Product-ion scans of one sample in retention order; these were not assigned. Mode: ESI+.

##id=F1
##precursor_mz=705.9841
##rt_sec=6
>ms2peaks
Mz:602.0230 i:18
Mz:622.0209 i:5
Mz:644.0100 i:100
Mz:645.0127 i:14
Mz:705.9843 i:23

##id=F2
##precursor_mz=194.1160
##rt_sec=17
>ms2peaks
Mz:80.9462 i:10
Mz:105.0689 i:17
Mz:106.0713 i:5
Mz:107.0479 i:82
Mz:108.0531 i:4
Mz:118.0356 i:4
Mz:133.0674 i:4
Mz:135.0425 i:100
Mz:136.0464 i:12
Mz:194.1175 i:11

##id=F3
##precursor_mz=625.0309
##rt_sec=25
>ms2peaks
Mz:393.9704 i:2
Mz:475.9926 i:2
Mz:477.9887 i:4
Mz:540.0056 i:11
Mz:558.0165 i:4
Mz:622.0288 i:100
Mz:623.0319 i:18

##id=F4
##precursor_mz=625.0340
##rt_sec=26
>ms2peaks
Mz:393.9695 i:2
Mz:455.9865 i:2
Mz:475.9930 i:2
Mz:477.9884 i:4
Mz:540.0049 i:11
Mz:558.0155 i:4
Mz:622.0289 i:100
Mz:623.0314 i:18

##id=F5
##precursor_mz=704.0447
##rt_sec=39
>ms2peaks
Mz:602.0181 i:18
Mz:644.0085 i:100
Mz:645.0169 i:11

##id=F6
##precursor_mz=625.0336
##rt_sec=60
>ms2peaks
Mz:393.9699 i:3
Mz:475.9948 i:2
Mz:477.9891 i:4
Mz:540.0057 i:11
Mz:558.0165 i:4
Mz:622.0292 i:100
Mz:623.0322 i:17

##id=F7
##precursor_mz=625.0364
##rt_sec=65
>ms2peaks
Mz:393.9702 i:2
Mz:455.9852 i:2
Mz:475.9930 i:2
Mz:477.9892 i:4
Mz:540.0063 i:12
Mz:558.0166 i:4
Mz:622.0283 i:100
Mz:623.0316 i:18

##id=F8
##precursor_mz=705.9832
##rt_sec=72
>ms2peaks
Mz:602.0203 i:21
Mz:644.0108 i:100
Mz:645.0118 i:21
Mz:685.9711 i:6
Mz:705.9805 i:19

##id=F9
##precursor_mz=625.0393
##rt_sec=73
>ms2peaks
Mz:393.9707 i:2
Mz:455.9854 i:2
Mz:475.9940 i:2
Mz:477.9888 i:4
Mz:540.0062 i:12
Mz:558.0158 i:4
Mz:622.0289 i:100
Mz:623.0317 i:19

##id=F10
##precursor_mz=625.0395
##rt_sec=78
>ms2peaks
Mz:393.9700 i:2
Mz:455.9865 i:2
Mz:475.9936 i:2
Mz:477.9882 i:5
Mz:540.0060 i:11
Mz:558.0168 i:4
Mz:622.0286 i:100
Mz:623.0323 i:18

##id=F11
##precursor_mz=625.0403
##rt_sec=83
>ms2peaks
Mz:393.9692 i:2
Mz:475.9934 i:2
Mz:477.9872 i:4
Mz:540.0056 i:11
Mz:558.0176 i:3
Mz:622.0289 i:100
Mz:623.0320 i:18

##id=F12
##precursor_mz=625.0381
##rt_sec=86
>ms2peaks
Mz:393.9708 i:2
Mz:455.9870 i:2
Mz:475.9917 i:2
Mz:477.9873 i:4
Mz:540.0062 i:10
Mz:558.0170 i:3
Mz:622.0287 i:100
Mz:623.0316 i:17

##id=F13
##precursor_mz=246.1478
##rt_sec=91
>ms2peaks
Mz:96.0789 i:7
Mz:114.0897 i:6
Mz:133.0634 i:17
Mz:136.0718 i:100
Mz:137.0755 i:3
Mz:142.0686 i:25
Mz:151.0740 i:59
Mz:152.0371 i:21
Mz:160.0793 i:17
Mz:170.0475 i:29
Mz:188.0580 i:12
Mz:199.1108 i:3
Mz:206.0680 i:3

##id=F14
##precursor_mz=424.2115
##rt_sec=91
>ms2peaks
Mz:84.9589 i:3
Mz:152.0370 i:4
Mz:170.0471 i:4
Mz:188.0595 i:2
Mz:198.0422 i:100
Mz:199.0459 i:9
Mz:216.0528 i:82
Mz:217.0570 i:6
Mz:234.0635 i:21
Mz:311.1262 i:24
Mz:312.1297 i:3
Mz:329.1371 i:4

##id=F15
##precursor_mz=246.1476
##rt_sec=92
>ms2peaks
Mz:96.0796 i:8
Mz:114.0895 i:4
Mz:133.0636 i:22
Mz:136.0718 i:100
Mz:142.0688 i:31
Mz:151.0740 i:81
Mz:152.0370 i:29
Mz:153.0399 i:3
Mz:154.0830 i:3
Mz:160.0785 i:23
Mz:170.0470 i:30
Mz:171.0512 i:2
Mz:188.0585 i:17
Mz:199.1118 i:4
Mz:206.0680 i:5

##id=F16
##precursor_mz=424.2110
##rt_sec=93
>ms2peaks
Mz:84.9592 i:4
Mz:152.0370 i:4
Mz:170.0476 i:4
Mz:188.0586 i:3
Mz:198.0424 i:100
Mz:199.0458 i:8
Mz:216.0530 i:81
Mz:217.0556 i:7
Mz:234.0634 i:21
Mz:265.1207 i:4
Mz:283.1312 i:3
Mz:301.1430 i:2
Mz:311.1270 i:24
Mz:312.1291 i:4
Mz:329.1385 i:6

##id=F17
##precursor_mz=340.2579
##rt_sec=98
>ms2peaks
Mz:96.0798 i:4
Mz:113.1058 i:2
Mz:114.0898 i:10
Mz:209.1634 i:17
Mz:210.1661 i:3
Mz:227.1738 i:100
Mz:228.1772 i:15

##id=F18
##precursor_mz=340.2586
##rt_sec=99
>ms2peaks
Mz:96.0806 i:5
Mz:114.0903 i:9
Mz:209.1630 i:15
Mz:227.1739 i:100
Mz:228.1779 i:12

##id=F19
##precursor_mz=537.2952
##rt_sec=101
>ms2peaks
Mz:249.1485 i:5
Mz:265.1193 i:19
Mz:283.1320 i:19
Mz:301.1443 i:16
Mz:311.1267 i:100
Mz:312.1330 i:20
Mz:329.1367 i:48
Mz:491.2913 i:18

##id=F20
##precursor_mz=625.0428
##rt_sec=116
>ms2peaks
Mz:393.9700 i:2
Mz:455.9865 i:3
Mz:475.9940 i:2
Mz:477.9890 i:4
Mz:540.0050 i:12
Mz:558.0164 i:4
Mz:622.0291 i:100
Mz:623.0314 i:18

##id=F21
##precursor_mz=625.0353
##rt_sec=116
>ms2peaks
Mz:393.9691 i:3
Mz:455.9863 i:2
Mz:475.9938 i:3
Mz:477.9881 i:5
Mz:540.0055 i:11
Mz:558.0164 i:4
Mz:622.0289 i:100
Mz:623.0314 i:18

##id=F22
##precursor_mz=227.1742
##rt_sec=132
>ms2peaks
Mz:83.0847 i:9
Mz:84.0896 i:3
Mz:100.1108 i:100
Mz:101.1145 i:13
Mz:114.0893 i:13
Mz:139.0853 i:2
Mz:199.1785 i:4
Mz:209.1625 i:15
Mz:227.1727 i:4

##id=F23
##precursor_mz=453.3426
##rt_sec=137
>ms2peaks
Mz:100.1108 i:25
Mz:101.1131 i:2
Mz:209.1630 i:23
Mz:210.1655 i:4
Mz:227.1740 i:100
Mz:228.1771 i:15

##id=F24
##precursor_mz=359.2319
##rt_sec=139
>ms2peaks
Mz:83.0839 i:3
Mz:100.1107 i:4
Mz:202.1042 i:3
Mz:209.1650 i:6
Mz:228.1354 i:2
Mz:237.1426 i:13
Mz:246.1472 i:94
Mz:247.1474 i:3
Mz:249.1554 i:100
Mz:250.1575 i:7
Mz:265.1209 i:18
Mz:266.1222 i:7
Mz:283.1317 i:20
Mz:284.1370 i:6
Mz:301.1422 i:9
Mz:302.1417 i:3
Mz:311.1267 i:9
Mz:312.1261 i:3

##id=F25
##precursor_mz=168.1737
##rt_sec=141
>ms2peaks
Mz:79.0527 i:5
Mz:80.9425 i:5
Mz:81.0692 i:6
Mz:84.9584 i:55
Mz:95.0836 i:5
Mz:168.1732 i:100

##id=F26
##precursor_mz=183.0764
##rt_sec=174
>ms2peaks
Mz:70.9789 i:4
Mz:73.0110 i:6
Mz:82.9790 i:7
Mz:84.9600 i:3
Mz:95.0223 i:8
Mz:97.9658 i:5
Mz:98.9739 i:9
Mz:100.9309 i:4
Mz:100.9894 i:76
Mz:104.0289 i:12
Mz:112.9902 i:3
Mz:113.0357 i:10
Mz:115.0054 i:3
Mz:117.0370 i:20
Mz:118.9994 i:19
Mz:124.9902 i:7
Mz:126.0434 i:12
Mz:139.0500 i:34
Mz:140.9587 i:4
Mz:143.0000 i:8
Mz:144.0045 i:3
Mz:145.0154 i:100
Mz:146.0195 i:3
Mz:157.0154 i:3
Mz:161.0125 i:5
Mz:161.0619 i:12
Mz:163.0258 i:45
Mz:181.0378 i:7

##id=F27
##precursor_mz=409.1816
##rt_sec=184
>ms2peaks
Mz:145.0148 i:3
Mz:189.0439 i:2
Mz:233.0670 i:4
Mz:251.0769 i:3
Mz:259.0830 i:2
Mz:349.1822 i:25
Mz:350.1865 i:3
Mz:365.1495 i:3
Mz:407.1883 i:100
Mz:409.1821 i:63

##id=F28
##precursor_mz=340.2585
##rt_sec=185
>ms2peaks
Mz:96.0796 i:22
Mz:97.0637 i:2
Mz:113.1060 i:18
Mz:114.0901 i:56
Mz:115.0931 i:3
Mz:208.1792 i:3
Mz:209.1635 i:100
Mz:210.1662 i:13
Mz:226.1901 i:18
Mz:227.1741 i:46
Mz:228.1739 i:7
Mz:322.2477 i:83
Mz:323.2501 i:17
Mz:340.2583 i:66

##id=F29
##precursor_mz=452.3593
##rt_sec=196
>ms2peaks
Mz:96.0809 i:2
Mz:114.0905 i:8
Mz:209.1638 i:2
Mz:226.1882 i:5
Mz:227.1728 i:9
Mz:228.1594 i:4
Mz:341.2749 i:3
Mz:391.1922 i:3
Mz:393.2086 i:3
Mz:452.3590 i:100

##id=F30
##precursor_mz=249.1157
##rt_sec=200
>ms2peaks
Mz:100.9898 i:54
Mz:117.0378 i:5
Mz:118.9999 i:12
Mz:126.0433 i:8
Mz:130.9986 i:4
Mz:139.0504 i:29
Mz:145.0164 i:95
Mz:146.0186 i:6
Mz:148.0547 i:5
Mz:152.0564 i:18
Mz:161.0634 i:54
Mz:163.0267 i:44
Mz:171.0313 i:6
Mz:174.0713 i:17
Mz:181.0373 i:6
Mz:183.0750 i:39
Mz:187.0248 i:5
Mz:189.0415 i:100
Mz:190.0465 i:8
Mz:196.0843 i:8
Mz:205.0896 i:21
Mz:207.0524 i:47
Mz:208.0586 i:7
Mz:215.0570 i:5
Mz:227.1023 i:51
Mz:233.0689 i:90
Mz:234.0675 i:7
Mz:249.1136 i:30

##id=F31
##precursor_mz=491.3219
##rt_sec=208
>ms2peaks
Mz:265.0838 i:100

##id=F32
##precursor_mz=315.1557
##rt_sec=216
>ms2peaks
Mz:100.9902 i:15
Mz:133.0867 i:10
Mz:139.0489 i:12
Mz:145.0146 i:27
Mz:149.0580 i:10
Mz:161.0640 i:50
Mz:163.0242 i:40
Mz:174.0722 i:23
Mz:181.0340 i:12
Mz:189.0427 i:73
Mz:196.0872 i:16
Mz:207.0523 i:46
Mz:208.0536 i:9
Mz:218.1001 i:16
Mz:227.1043 i:11
Mz:233.0678 i:78
Mz:234.0729 i:16
Mz:240.1091 i:16
Mz:249.1136 i:14
Mz:251.0749 i:18
Mz:259.0874 i:9
Mz:271.1307 i:14
Mz:273.1263 i:10
Mz:277.0931 i:44
Mz:278.0975 i:9
Mz:293.1400 i:35
Mz:315.1553 i:100

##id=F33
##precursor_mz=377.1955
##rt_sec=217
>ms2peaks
Mz:173.1153 i:19
Mz:228.1380 i:33
Mz:237.1452 i:38
Mz:246.1477 i:100
Mz:264.1210 i:18
Mz:374.1872 i:21
Mz:374.2458 i:31
Mz:375.2472 i:26
Mz:377.2000 i:61

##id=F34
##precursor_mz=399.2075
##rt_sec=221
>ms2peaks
Mz:115.9583 i:30
Mz:277.0989 i:23
Mz:396.6959 i:27
Mz:399.2101 i:100

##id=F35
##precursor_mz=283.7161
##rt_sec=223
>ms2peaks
Mz:79.0533 i:2
Mz:96.0797 i:12
Mz:113.1062 i:7
Mz:114.0900 i:100
Mz:115.0934 i:7
Mz:209.1634 i:19
Mz:210.1664 i:2
Mz:226.1900 i:4
Mz:227.1742 i:7
Mz:228.1588 i:5

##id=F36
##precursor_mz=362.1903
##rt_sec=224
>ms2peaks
Mz:89.0571 i:8
Mz:114.0893 i:14
Mz:145.0134 i:13
Mz:177.1109 i:15
Mz:207.0501 i:14
Mz:218.0943 i:8
Mz:233.0648 i:25
Mz:293.6849 i:12
Mz:302.6933 i:12
Mz:303.1917 i:10
Mz:312.6620 i:9
Mz:313.1626 i:11
Mz:321.6660 i:18
Mz:330.6772 i:8
Mz:348.6566 i:8
Mz:359.6800 i:15
Mz:360.1760 i:10
Mz:362.1891 i:100

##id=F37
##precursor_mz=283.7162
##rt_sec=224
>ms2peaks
Mz:79.0526 i:2
Mz:96.0797 i:12
Mz:113.1060 i:6
Mz:114.0899 i:100
Mz:115.0930 i:7
Mz:209.1635 i:15
Mz:226.1901 i:4
Mz:227.1740 i:6
Mz:228.1578 i:3

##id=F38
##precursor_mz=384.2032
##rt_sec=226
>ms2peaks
Mz:87.0418 i:1
Mz:89.0592 i:6
Mz:133.0845 i:4
Mz:144.0775 i:1
Mz:145.0152 i:2
Mz:161.0639 i:1
Mz:163.0268 i:2
Mz:168.8594 i:1
Mz:177.1097 i:3
Mz:183.0748 i:1
Mz:189.0457 i:2
Mz:218.0987 i:1
Mz:221.1432 i:1
Mz:233.0697 i:5
Mz:234.0754 i:1
Mz:240.1091 i:1
Mz:251.0770 i:2
Mz:259.0856 i:1
Mz:277.0889 i:1
Mz:278.0956 i:1
Mz:331.1722 i:1
Mz:337.6716 i:2
Mz:359.1811 i:2
Mz:359.6852 i:1
Mz:381.1929 i:2
Mz:381.6946 i:9
Mz:382.1935 i:4
Mz:384.2024 i:100

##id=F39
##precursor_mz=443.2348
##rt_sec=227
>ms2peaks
Mz:89.0587 i:4
Mz:133.0844 i:4
Mz:144.0754 i:3
Mz:163.0270 i:3
Mz:233.0673 i:4
Mz:237.0629 i:2
Mz:251.0831 i:2
Mz:261.1303 i:3
Mz:305.1588 i:5
Mz:307.1055 i:2
Mz:317.1552 i:2
Mz:321.1206 i:3
Mz:343.6675 i:2
Mz:349.1832 i:7
Mz:351.1219 i:2
Mz:361.1807 i:3
Mz:393.2090 i:5
Mz:394.2120 i:3
Mz:405.2155 i:3
Mz:418.2151 i:3
Mz:418.7163 i:3
Mz:419.2202 i:4
Mz:437.2379 i:8
Mz:440.2271 i:34
Mz:440.7284 i:18
Mz:441.2306 i:6
Mz:441.7260 i:3
Mz:443.2337 i:100

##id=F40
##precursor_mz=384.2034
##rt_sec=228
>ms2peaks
Mz:89.0591 i:15
Mz:133.0839 i:6
Mz:177.1121 i:5
Mz:188.9177 i:5
Mz:189.0414 i:11
Mz:207.0493 i:5
Mz:233.0684 i:7
Mz:381.1936 i:5
Mz:381.7077 i:5
Mz:382.1992 i:5
Mz:384.2029 i:100

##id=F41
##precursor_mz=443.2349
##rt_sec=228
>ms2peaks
Mz:145.0185 i:7
Mz:233.0678 i:8
Mz:349.1814 i:11
Mz:440.2257 i:24
Mz:440.7268 i:38
Mz:443.2361 i:100

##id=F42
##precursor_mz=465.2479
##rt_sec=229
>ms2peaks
Mz:89.0589 i:3
Mz:133.0848 i:4
Mz:177.1117 i:1
Mz:189.0436 i:1
Mz:233.0704 i:1
Mz:261.1300 i:1
Mz:277.0955 i:3
Mz:305.1564 i:2
Mz:317.1577 i:1
Mz:330.1656 i:1
Mz:349.1786 i:3
Mz:361.1812 i:2
Mz:375.2013 i:1
Mz:393.2131 i:2
Mz:396.1964 i:1
Mz:405.2135 i:2
Mz:406.2148 i:1
Mz:418.2109 i:1
Mz:437.2308 i:5
Mz:440.2280 i:4
Mz:440.7303 i:2
Mz:449.2273 i:4
Mz:450.2316 i:1
Mz:462.2388 i:27
Mz:462.7418 i:16
Mz:463.2472 i:5
Mz:463.7451 i:2
Mz:465.2476 i:100

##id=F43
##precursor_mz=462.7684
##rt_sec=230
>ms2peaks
Mz:89.0572 i:77
Mz:133.0829 i:62
Mz:145.0152 i:20
Mz:189.0439 i:24
Mz:207.0566 i:31
Mz:233.0693 i:69
Mz:251.0807 i:31
Mz:261.1302 i:30
Mz:277.0931 i:47
Mz:277.1315 i:21
Mz:299.1367 i:17
Mz:305.1537 i:19
Mz:317.1600 i:20
Mz:321.1181 i:21
Mz:349.1808 i:44
Mz:361.1771 i:20
Mz:365.1796 i:32
Mz:393.2120 i:78
Mz:405.2053 i:58
Mz:406.2144 i:22
Mz:418.2059 i:16
Mz:418.7131 i:23
Mz:437.2352 i:96
Mz:439.1841 i:17
Mz:440.2233 i:100
Mz:440.7332 i:25
Mz:441.2314 i:19
Mz:449.2385 i:74

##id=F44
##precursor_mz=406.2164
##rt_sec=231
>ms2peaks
Mz:89.0583 i:4
Mz:114.0901 i:6
Mz:144.0744 i:2
Mz:177.1108 i:3
Mz:189.0408 i:2
Mz:233.0687 i:5
Mz:277.0959 i:3
Mz:403.2090 i:4
Mz:403.7094 i:7
Mz:404.2094 i:3
Mz:406.2163 i:100

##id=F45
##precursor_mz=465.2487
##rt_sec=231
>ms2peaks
Mz:233.0663 i:4
Mz:440.2217 i:4
Mz:462.2370 i:18
Mz:462.7388 i:11
Mz:463.2502 i:5
Mz:463.3241 i:100
Mz:465.2504 i:51

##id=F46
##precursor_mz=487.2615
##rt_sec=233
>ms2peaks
Mz:89.0599 i:2
Mz:133.0837 i:2
Mz:145.0159 i:1
Mz:189.0435 i:1
Mz:217.1004 i:1
Mz:233.0694 i:2
Mz:277.0971 i:1
Mz:305.1572 i:1
Mz:321.1259 i:1
Mz:349.1790 i:4
Mz:351.1317 i:2
Mz:361.1802 i:1
Mz:393.2056 i:4
Mz:405.2122 i:2
Mz:437.2355 i:3
Mz:438.2441 i:1
Mz:440.2346 i:1
Mz:449.2378 i:3
Mz:462.2437 i:3
Mz:462.7452 i:1
Mz:463.2411 i:1
Mz:481.2590 i:3
Mz:482.2666 i:2
Mz:484.2533 i:20
Mz:484.7537 i:14
Mz:485.2563 i:6
Mz:485.7542 i:1
Mz:487.2605 i:100

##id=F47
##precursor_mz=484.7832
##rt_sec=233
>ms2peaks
Mz:89.0580 i:91
Mz:127.0369 i:28
Mz:133.0861 i:34
Mz:145.0150 i:25
Mz:145.0876 i:23
Mz:189.0423 i:35
Mz:218.1019 i:29
Mz:221.1308 i:27
Mz:233.0664 i:46
Mz:261.1306 i:23
Mz:305.1531 i:33
Mz:331.1699 i:24
Mz:349.1832 i:76
Mz:393.2130 i:75
Mz:405.2064 i:46
Mz:406.2143 i:23
Mz:409.1658 i:23
Mz:409.2066 i:27
Mz:437.2345 i:54
Mz:438.2505 i:27
Mz:440.2211 i:36
Mz:449.2327 i:52
Mz:462.2421 i:100
Mz:463.2402 i:27
Mz:481.2575 i:74
Mz:483.2153 i:31

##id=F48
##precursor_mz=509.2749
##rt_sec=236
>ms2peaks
Mz:89.0579 i:2
Mz:133.0840 i:2
Mz:144.0735 i:1
Mz:189.0438 i:1
Mz:233.0688 i:1
Mz:252.0870 i:1
Mz:261.1303 i:1
Mz:277.0963 i:1
Mz:305.1565 i:1
Mz:317.1604 i:1
Mz:361.1834 i:1
Mz:377.1508 i:1
Mz:393.2111 i:3
Mz:394.2222 i:1
Mz:405.2078 i:1
Mz:437.2358 i:3
Mz:449.2296 i:3
Mz:481.2614 i:3
Mz:482.2678 i:1
Mz:484.2543 i:3
Mz:484.7498 i:1
Mz:493.2638 i:4
Mz:494.2541 i:2
Mz:506.2654 i:16
Mz:506.7675 i:11
Mz:507.2664 i:4
Mz:509.2738 i:100

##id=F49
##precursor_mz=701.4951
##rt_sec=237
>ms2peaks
Mz:644.0066 i:19
Mz:701.4943 i:100

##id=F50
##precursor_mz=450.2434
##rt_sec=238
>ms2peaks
Mz:89.0586 i:3
Mz:114.0938 i:3
Mz:133.0855 i:3
Mz:277.0928 i:4
Mz:447.2329 i:15
Mz:448.2325 i:3
Mz:450.2423 i:100

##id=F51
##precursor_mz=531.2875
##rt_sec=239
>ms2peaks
Mz:133.0811 i:2
Mz:177.1108 i:2
Mz:187.0949 i:8
Mz:205.0869 i:2
Mz:277.0896 i:3
Mz:305.1545 i:3
Mz:393.2137 i:3
Mz:449.2342 i:3
Mz:481.2645 i:2
Mz:506.2688 i:3
Mz:525.2904 i:2
Mz:528.2793 i:12
Mz:528.7829 i:8
Mz:529.2838 i:4
Mz:529.7778 i:2
Mz:531.2874 i:100

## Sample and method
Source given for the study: Marine Sediment
Mass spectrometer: impact
Sample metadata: extract: 50% methanol; material: marine reef sediment; method: C18 RP-UHPLC, positive mode, Bruker maXis Impact
Data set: SEED Sediment Samples Dec 2018
Keywords: Marine Sediment, Reef, Soil
MassIVE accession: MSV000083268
